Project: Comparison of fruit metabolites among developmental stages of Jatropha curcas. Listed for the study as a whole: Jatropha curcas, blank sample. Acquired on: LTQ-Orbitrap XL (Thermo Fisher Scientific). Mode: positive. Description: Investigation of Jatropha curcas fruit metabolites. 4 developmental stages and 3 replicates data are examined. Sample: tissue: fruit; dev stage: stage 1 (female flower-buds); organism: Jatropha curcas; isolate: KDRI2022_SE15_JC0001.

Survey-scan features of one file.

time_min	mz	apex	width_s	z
22.26	433.164	8.3e4	15	1
22.32	495.113	5.3e5	10	1
22.32	484.231	9.1e4	8	-
22.34	972.132	5.0e5	10	1
22.37	813.078	1.9e5	12	1
22.37	153.127	9.1e4	11	-
22.37	800.066	8.9e4	14	1
22.40	224.080	1.0e5	9	-
22.40	998.082	7.9e4	17	-
22.43	543.161	3.0e5	16	1
22.43	619.093	1.8e5	12	1
22.43	295.102	1.4e5	9	-
22.43	277.164	1.3e5	11	-
22.43	479.210	8.1e4	11	2
22.46	959.155	1.3e5	25	-
22.46	504.186	7.9e4	9	-
22.49	933.063	2.4e5	11	1
22.49	453.305	1.2e5	9	1
22.52	550.285	4.3e5	9	1
22.55	897.208	7.4e5	7	1
22.55	397.149	5.7e5	8	1
22.55	307.102	2.2e5	8	1
22.55	772.107	2.2e5	27	-
22.55	287.053	1.5e5	8	-
22.55	252.086	1.4e5	10	1
22.55	1389.226	1.4e5	8	1
22.55	981.360	1.1e5	7	-
22.58	432.186	5.9e5	8	1
22.58	913.203	9.1e4	9	1
22.58	285.169	7.9e4	8	-
22.61	463.123	3.6e5	9	1
22.61	958.152	3.1e5	25	-
22.61	303.050	2.4e5	10	1
22.61	207.101	1.9e5	10	1
22.61	711.192	1.5e5	9	1
22.61	412.217	1.1e5	7	-
22.61	404.191	8.1e4	9	-
22.63	579.170	3.2e5	9	1
22.63	511.224	8.7e4	7	-
22.66	771.104	5.5e5	27	-
22.66	937.094	3.5e5	50	1
22.66	1011.094	2.5e5	9	1
22.66	211.133	2.2e5	13	1
22.66	1124.142	1.4e5	50	-
22.70	973.116	1.1e5	7	1
22.70	153.127	8.3e4	11	-
22.70	513.123	8.2e4	10	-
22.73	414.233	2.7e5	8	1
22.79	435.092	6.0e5	8	1
22.79	496.145	4.4e5	10	1
22.79	147.044	3.6e5	10	1
22.79	327.107	3.2e5	10	1
22.79	273.076	2.7e5	10	1
22.79	622.140	1.8e5	12	1
22.79	479.118	1.3e5	12	1
22.79	811.062	1.2e5	12	1
22.79	420.223	1.1e5	10	-
22.79	165.055	1.0e5	10	-
22.83	223.133	3.3e5	10	1
22.86	336.184	1.2e5	12	-
22.86	683.303	8.7e4	10	2
22.89	611.161	1.8e5	12	1
22.89	587.138	1.5e5	10	1
22.89	359.133	1.4e5	10	-
22.92	495.113	2.6e5	10	-
22.92	408.223	1.2e5	10	-
22.92	682.161	1.0e5	10	-
22.92	533.201	9.5e4	10	1
22.92	271.165	9.1e4	10	-
22.95	618.290	3.9e5	8	2
22.95	711.192	1.5e5	10	1
22.95	1110.163	9.0e4	17	1
22.99	799.099	3.0e5	20	1
22.99	923.115	1.8e5	13	1
22.99	986.147	1.4e5	19	1
22.99	209.154	1.2e5	13	-
22.99	435.259	9.8e4	10	-
22.99	535.275	9.7e4	11	1
23.02	331.154	1.7e5	10	1
23.02	617.282	1.7e5	8	2
23.02	540.244	1.4e5	10	1
23.02	1011.095	8.7e4	11	1
23.05	246.170	8.7e4	13	-
23.08	563.154	4.7e5	9	1
23.08	465.102	2.6e5	11	1
23.08	418.170	1.4e5	7	-
23.08	383.133	1.3e5	9	-
23.08	652.151	1.0e5	7	1
23.11	369.118	3.2e5	9	1
23.11	207.065	2.4e5	7	1
23.11	387.128	2.3e5	9	1
23.11	556.166	1.9e5	9	1
23.11	633.108	1.2e5	14	1
23.14	292.190	2.2e5	9	1
23.14	273.076	9.9e4	9	-
23.17	204.105	3.2e5	8	-
23.17	538.228	3.1e5	8	1
23.17	341.138	2.5e5	10	1
23.17	235.096	9.4e4	8	-
23.20	579.151	1.2e5	10	-
